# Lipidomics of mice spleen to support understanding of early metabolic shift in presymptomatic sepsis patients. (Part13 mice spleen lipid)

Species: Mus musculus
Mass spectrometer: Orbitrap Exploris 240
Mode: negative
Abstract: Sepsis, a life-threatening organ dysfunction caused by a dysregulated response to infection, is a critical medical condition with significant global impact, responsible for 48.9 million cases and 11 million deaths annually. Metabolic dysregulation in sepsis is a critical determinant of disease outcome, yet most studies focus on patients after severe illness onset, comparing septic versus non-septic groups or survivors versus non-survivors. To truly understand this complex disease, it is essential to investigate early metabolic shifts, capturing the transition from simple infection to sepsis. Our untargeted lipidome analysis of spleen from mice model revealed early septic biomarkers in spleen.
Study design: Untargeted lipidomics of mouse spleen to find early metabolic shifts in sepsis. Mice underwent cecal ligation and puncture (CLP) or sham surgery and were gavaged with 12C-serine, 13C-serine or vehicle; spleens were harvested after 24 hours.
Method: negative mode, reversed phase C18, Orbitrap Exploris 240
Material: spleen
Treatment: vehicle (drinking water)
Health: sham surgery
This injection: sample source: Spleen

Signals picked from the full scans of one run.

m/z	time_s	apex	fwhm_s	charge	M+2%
856.606	659	9.1e5	13	1	-
1131.132	659	4.2e5	9	1	84
493.242	659	4.1e5	32	-	-
346.018	659	1.7e5	33	-	-
1086.130	659	1.7e5	15	-	-
953.121	660	6.5e5	13	1	79
1085.129	662	1.9e5	13	-	-
1071.167	662	9.9e5	11	1	104
818.531	662	5.9e5	12	1	16
256.955	662	5.7e5	143	-	-
880.501	662	3.7e5	13	1	16
492.109	662	2.5e5	21	-	-
904.503	662	2.4e5	12	-	-
886.518	662	2.0e5	13	-	-
957.119	662	1.9e5	13	1	-
769.558	662	1.6e5	16	1	-
512.166	663	2.2e5	22	-	-
249.978	663	8.6e5	3	-	-
215.868	663	6.0e5	103	-	-
221.025	663	6.0e5	28	-	-
239.949	663	5.7e5	5	-	-
225.897	663	4.7e5	6	-	-
217.866	663	4.2e5	35	-	-
229.921	663	3.7e5	82	-	-
502.138	663	3.2e5	32	1	-
352.853	663	3.0e5	4	-	-
716.328	663	2.8e5	5	1	57
229.874	663	2.3e5	131	-	-
231.918	663	2.3e5	108	-	-
271.921	663	2.0e5	21	-	-
241.946	663	2.0e5	4	-	-
313.968	663	2.0e5	31	-	-
726.356	663	1.7e5	4	1	-
1162.054	663	1.6e5	10	1	47
948.488	664	2.3e5	13	-	-
210.950	665	6.7e5	142	-	-
842.528	665	3.1e5	12	1	-
1088.159	667	2.5e5	25	-	-
1063.136	667	1.8e5	26	1	-
1090.158	668	2.3e5	25	1	-
1139.154	669	4.1e5	24	1	92
858.581	669	3.9e5	15	1	15
920.554	669	2.3e5	13	1	-
780.565	669	1.8e5	13	-	-
984.206	669	1.6e5	11	1	-
664.308	670	2.4e5	9	1	-
1089.160	670	2.4e5	24	-	-
1208.059	672	1.8e5	11	-	-
1187.135	673	1.9e5	13	1	99
1198.030	675	2.7e5	13	1	73
1196.031	675	1.8e5	13	1	-
207.837	675	5.3e5	108	-	-
882.622	677	2.0e5	19	1	-
776.558	681	1.0e6	27	1	-
977.152	686	1.4e6	11	1	71
996.077	686	1.3e6	11	1	89
978.018	686	5.3e5	10	1	64
976.019	686	3.2e5	9	1	-
1010.128	686	3.0e5	11	1	87
949.157	686	2.9e5	11	1	74
1006.105	686	2.7e5	11	1	64
815.178	686	2.0e5	11	1	72
861.183	687	2.1e5	11	-	-
862.184	687	1.9e5	10	1	52
1002.101	687	1.8e5	10	1	63
816.612	692	2.3e5	19	-	-
840.612	694	5.9e5	14	1	16
752.559	694	1.1e6	13	1	14
205.840	698	5.1e5	109	-	-
1139.153	702	2.1e5	25	-	-
1140.154	704	2.2e5	28	1	-
700.528	704	1.5e6	13	1	11
257.819	708	2.4e5	110	-	-
792.554	708	6.3e5	12	1	19
768.554	709	1.3e6	12	1	14
778.575	709	5.5e5	16	1	14
1198.029	710	1.9e5	11	1	69
1028.159	710	6.5e5	21	1	-
1030.158	714	1.8e5	19	-	-
255.822	714	2.3e5	109	-	-
1071.168	716	1.8e5	14	1	88
1115.212	716	2.2e5	11	1	-
886.518	717	2.5e5	13	-	-
808.502	717	1.6e5	12	1	46
1010.459	718	1.6e5	13	1	27
818.531	718	8.4e5	13	1	16
882.622	718	5.9e5	14	1	-
948.489	718	3.2e5	13	1	22
880.501	719	5.1e5	13	1	-
504.135	719	2.2e5	46	-	-
221.842	720	5.7e5	144	-	-
352.853	720	2.1e5	3	-	-
231.932	720	2.0e5	4	-	-
1057.224	720	2.5e5	13	1	82
494.106	720	2.3e5	30	1	45
512.166	720	1.9e5	17	1	-
219.845	721	8.7e5	145	-	-
261.892	721	2.7e5	112	-	-
263.889	722	2.0e5	110	-	-
803.628	724	1.1e6	13	1	14
816.611	724	2.2e5	13	1	16
1112.118	724	2.0e5	13	1	-
829.643	725	3.7e5	13	1	17
875.144	725	2.5e5	18	1	64
965.194	725	8.0e5	16	1	-
894.156	725	5.0e5	11	1	46
968.192	725	3.9e5	18	1	29
702.544	725	3.8e5	15	-	-
1079.188	726	1.0e6	12	1	92
1003.170	726	5.7e5	12	-	-
1001.171	726	5.0e5	11	1	-
1005.168	726	2.9e5	11	1	32
1028.191	727	7.1e5	7	1	96
893.155	727	5.5e5	11	-	-
780.554	727	2.8e5	11	1	13
967.193	727	6.3e5	17	-	-
1127.169	727	5.6e5	11	-	-
1129.168	727	4.5e5	12	1	36
703.547	727	1.8e5	15	1	-
844.547	727	1.6e5	12	1	-
1100.089	728	6.0e5	11	1	101
1004.170	728	3.8e5	12	-	-
1139.064	728	2.7e5	13	1	53
1092.058	729	2.9e5	11	1	70
341.049	729	2.6e5	146	-	-
1110.118	729	2.2e5	13	1	-
1091.062	729	2.1e5	11	-	-
1128.169	729	4.6e5	11	-	-
1136.065	729	2.9e5	14	1	-
1138.063	730	3.9e5	12	-	-
726.544	730	3.0e5	24	1	-
954.122	730	1.7e5	42	1	-
1090.060	730	1.6e5	11	-	-
1025.161	733	1.4e6	13	-	-
1027.160	733	1.3e6	13	1	-
874.578	733	2.1e5	15	1	-
953.121	733	1.9e5	40	-	-
1026.162	735	1.3e6	13	-	-
1029.156	736	4.1e5	9	1	19
1198.028	736	2.1e5	11	1	62
1231.201	738	2.3e5	12	1	61
1229.204	739	2.1e5	13	1	-
1116.213	739	1.7e5	11	1	68
1162.218	739	1.6e5	11	1	-
726.325	747	2.0e5	10	1	99
726.544	753	7.1e5	12	1	18
1050.121	753	4.9e5	15	1	-
1070.206	753	2.4e5	12	1	-
1160.053	753	2.3e5	13	-	-
1096.106	753	2.1e5	11	1	64
752.559	753	1.3e6	12	1	14
1058.153	753	1.0e6	12	-	-
1034.097	753	5.7e5	14	1	-
1104.140	753	2.2e5	11	1	103
1060.157	753	2.1e5	12	-	-
1026.162	754	1.2e6	9	1	55
1025.161	754	1.1e6	10	-	-
1036.096	754	8.4e5	15	-	-
1038.093	754	6.1e5	15	1	36
923.646	754	3.7e5	12	1	22
1007.235	754	2.7e5	12	1	97
985.617	754	2.2e5	13	1	-
963.269	754	1.8e5	9	1	73
1063.133	755	1.7e5	10	-	-
1089.154	755	1.6e5	11	1	-
1061.140	755	1.7e5	12	-	-
1037.096	756	5.8e5	15	-	-
829.643	756	2.9e5	12	1	-
900.594	756	2.7e5	24	1	16
1142.143	756	2.3e5	14	1	64
1049.122	757	9.3e5	14	-	-
1064.186	759	1.4e6	3	1	73
239.949	759	1.1e6	3	-	-
225.897	759	9.7e5	3	-	-
352.853	759	6.8e5	3	-	-
1059.154	759	5.4e5	11	-	-
205.988	759	3.9e5	3	-	-
229.920	759	3.9e5	24	-	-
231.932	759	3.7e5	3	-	-
241.946	759	3.6e5	3	-	-
1171.083	759	3.0e5	3	1	46
1162.053	759	3.0e5	14	1	63
227.894	759	3.0e5	3	-	-
1161.054	759	2.5e5	12	-	-
1170.083	759	2.4e5	3	-	-
1052.171	759	2.3e5	11	1	-
1078.235	759	2.0e5	9	-	-
1070.092	759	1.7e5	11	1	-
482.811	759	1.6e5	5	-	-
779.578	760	1.8e5	13	-	-
1051.175	761	1.8e5	10	-	-
1062.066	762	2.6e5	9	1	59
1072.095	762	2.1e5	10	-	-
778.575	763	4.3e5	14	-	-
1060.067	763	1.9e5	8	1	-
1084.168	766	7.2e5	12	1	-
1090.060	767	8.6e5	11	-	-
1093.058	767	8.3e5	12	1	53
893.155	767	7.3e5	15	-	-
1024.177	768	2.2e5	13	-	-
971.190	768	1.9e5	14	-	-
1105.083	769	4.8e5	12	1	-
896.154	769	2.7e5	15	1	-
1103.086	770	1.5e6	12	-	-
1112.116	770	5.8e5	10	-	-
209.834	770	2.0e5	24	-	-
862.557	770	4.6e5	13	1	-
924.528	771	2.6e5	12	-	-
752.340	771	2.6e5	12	1	102
600.513	777	1.7e5	11	-	-
610.541	778	4.5e5	12	1	-
908.638	780	2.3e5	12	-	-
1092.058	782	1.2e6	7	1	60
1090.060	782	8.5e5	7	1	-
1114.123	783	3.0e5	8	-	-
1138.065	783	1.8e5	12	1	-
858.622	783	6.0e5	15	-	-
1057.092	783	2.3e5	7	1	46
1116.136	783	2.0e5	8	1	57
1055.091	783	1.8e5	7	1	-
1110.117	784	8.7e5	8	1	91
1161.052	784	4.2e5	5	1	81
1160.051	784	3.3e5	6	-	-
1127.172	784	2.6e5	5	1	56
1024.178	784	2.5e5	6	-	-
1150.018	784	2.5e5	5	1	-
1107.084	784	1.7e5	5	-	-
803.105	785	6.2e5	7	-	-
1088.154	785	5.2e5	5	1	80
728.559	785	4.9e5	7	1	-
1113.120	785	4.5e5	8	-	-
1152.018	785	4.3e5	5	1	57
806.103	785	2.0e5	8	1	-
1115.131	785	1.6e5	10	-	-
1062.139	785	6.5e5	8	-	-
1064.137	785	6.5e5	8	1	39
971.190	785	5.3e5	6	1	-
1037.195	785	2.7e5	6	1	78
718.539	785	1.8e5	6	1	-
1092.153	786	1.8e5	5	-	-
570.846	786	1.6e5	70	-	-
311.169	787	4.5e5	19	1	-
492.109	787	1.9e5	20	-	-
421.226	787	1.6e5	8	-	-
752.340	788	9.7e5	5	1	104
681.512	788	6.3e5	5	1	-
1229.205	788	6.0e5	5	-	-
762.369	788	4.1e5	4	1	64
756.336	788	3.8e5	4	1	-
339.200	788	3.5e5	10	1	-
1233.198	788	3.0e5	6	-	-
1180.205	788	2.9e5	5	1	-
753.473	788	2.7e5	4	-	-
1121.206	788	1.9e5	3	-	-
1350.138	788	1.9e5	4	1	-
764.559	788	1.9e5	5	-	-
680.515	788	1.7e5	4	-	-
1097.210	788	1.6e5	4	1	-
1099.194	788	1.6e5	3	-	-
1235.144	789	4.7e5	9	1	-
1223.184	789	3.4e5	5	-	-
938.109	789	3.1e5	5	-	-
1289.170	789	3.0e5	4	1	109
1146.091	789	2.9e5	5	-	-
1221.187	789	2.7e5	4	-	-
1086.219	789	2.0e5	3	-	-
1294.166	789	1.8e5	3	-	-
897.152	789	1.8e5	8	1	-
685.170	789	1.8e5	3	-	-
491.359	789	1.7e5	5	1	-
1156.186	789	1.6e5	5	-	-
1240.141	790	5.3e5	7	-	-
683.172	790	4.1e5	3	-	-
1178.125	790	1.4e6	5	-	-
1193.158	790	9.3e5	9	-	-
776.559	790	7.3e5	5	1	-
868.643	790	6.2e5	5	-	-
304.914	791	8.0e5	207	-	-
1216.103	791	7.1e5	6	1	-
1219.107	791	4.7e5	5	-	-
1211.261	791	4.6e5	5	-	-
1203.129	791	3.8e5	10	-	-
1213.253	791	2.9e5	7	-	-
1125.268	792	1.5e6	5	1	84
800.625	792	1.1e6	5	1	-
1238.143	792	8.9e5	8	1	-
954.123	792	8.8e5	5	-	-
877.212	792	8.3e5	4	1	63
1163.217	792	7.2e5	3	-	-
982.117	792	7.1e5	5	1	55
1214.257	792	7.0e5	4	-	-
203.074	792	6.5e5	5	-	-
201.071	792	5.6e5	5	-	-
804.196	792	5.0e5	3	-	-
803.196	792	4.8e5	4	-	-
1241.145	792	4.0e5	8	1	-
936.112	793	9.7e5	5	-	-
953.121	793	7.8e5	6	-	-
981.117	793	6.2e5	5	-	-
884.638	793	4.5e5	7	-	-
343.994	793	3.3e5	7	-	-
288.937	793	3.0e5	12	-	-
440.889	793	2.7e5	75	-	-
812.541	793	1.5e6	5	1	-
955.121	793	9.2e5	5	-	-
752.559	793	6.4e5	5	-	-
227.492	793	4.3e5	3	-	-
1085.217	794	1.2e6	3	1	76
938.110	794	5.4e5	2	-	-
922.152	794	4.6e5	3	-	-
636.557	794	4.4e5	3	-	-
874.512	794	4.3e5	3	-	-
942.497	794	3.2e5	3	-	-
1194.155	794	3.8e5	5	-	-
880.528	794	3.6e5	3	-	-
707.527	795	4.7e5	3	-	-
1449.842	795	2.0e5	3	-	-
662.573	796	6.1e5	4	-	-
1381.857	796	5.5e5	5	1	-
1221.185	796	5.3e5	6	1	-
997.077	796	2.0e5	3	1	-
1160.166	796	1.7e5	3	-	-
764.559	796	5.7e5	4	1	-
1201.112	796	4.1e5	3	1	-
491.359	796	3.0e5	21	-	-
846.561	796	2.7e5	5	-	-
995.078	796	2.7e5	4	-	-
1199.117	796	2.2e5	3	-	-
652.544	796	2.0e5	3	-	-
843.661	797	9.3e5	5	1	-
1290.172	797	8.2e5	15	-	-
1211.156	797	4.0e5	14	-	-
911.648	797	2.9e5	5	-	-
817.644	798	8.1e5	5	1	17
820.584	798	5.8e5	5	1	-
1213.155	798	5.3e5	21	1	-
493.242	798	3.2e5	13	1	-
1040.211	798	3.0e5	7	-	-
1058.225	798	2.5e5	4	1	55
1057.224	798	2.2e5	6	-	-
885.635	798	1.7e5	6	-	-
857.675	798	6.7e5	5	1	-
794.570	798	6.0e5	5	1	-
1084.187	798	5.3e5	3	-	-
949.164	798	5.1e5	7	1	92
1224.185	798	4.5e5	8	1	42
1101.091	798	2.9e5	3	-	-
1027.087	798	1.6e5	4	-	-
377.272	798	1.6e5	8	-	-
770.570	799	1.1e6	8	1	13
1292.169	799	7.5e5	13	1	53
972.189	799	4.0e5	4	-	-
1039.208	799	2.8e5	7	-	-
868.643	799	2.5e5	5	-	-
920.643	800	5.7e5	3	1	-
869.646	800	4.8e5	4	1	-
1041.203	800	3.7e5	8	1	-
805.593	800	2.8e5	5	-	-
1043.185	800	2.2e5	9	-	-
261.892	800	1.8e5	8	-	-
1133.232	800	1.7e5	6	1	-
504.135	800	1.6e5	5	-	-
206.973	800	1.2e6	22	-	-
842.628	800	8.6e5	4	1	36
1289.170	800	7.7e5	15	-	-
1212.157	800	4.9e5	10	-	-
299.002	800	2.1e5	13	-	-
1147.094	800	1.8e5	5	1	-
1216.157	800	1.6e5	7	-	-
1291.169	801	8.9e5	15	-	-
1098.210	801	2.9e5	5	-	-
256.955	801	1.9e5	18	-	-
221.843	801	1.9e5	7	-	-
502.137	801	1.7e5	12	-	-
688.588	802	5.4e5	4	1	-
219.846	802	2.5e5	16	-	-
210.950	802	2.4e5	16	-	-
678.559	802	1.7e5	3	-	-
235.926	802	4.1e5	20	-	-
1252.102	802	4.0e5	7	1	-
1235.151	802	3.2e5	7	-	-
1174.196	802	2.0e5	10	-	-
609.557	803	5.3e5	5	1	-
1238.163	803	3.9e5	11	-	-
1117.057	803	3.3e5	6	-	-
1250.104	803	3.0e5	8	1	-
817.158	803	2.1e5	3	-	-
796.585	803	2.0e5	7	-	-
316.948	803	1.7e5	14	-	-
1152.189	804	1.1e6	7	-	-
1180.200	804	9.9e5	11	1	29
1233.200	804	9.9e5	12	1	-
1165.215	804	5.3e5	5	-	-
1152.024	804	4.1e5	5	-	-
860.598	804	4.0e5	5	-	-
1154.022	804	2.9e5	5	1	-
1242.074	804	2.8e5	6	1	75
1115.056	804	2.6e5	7	1	-
1312.068	804	1.9e5	9	-	-
792.612	804	1.3e6	5	1	-
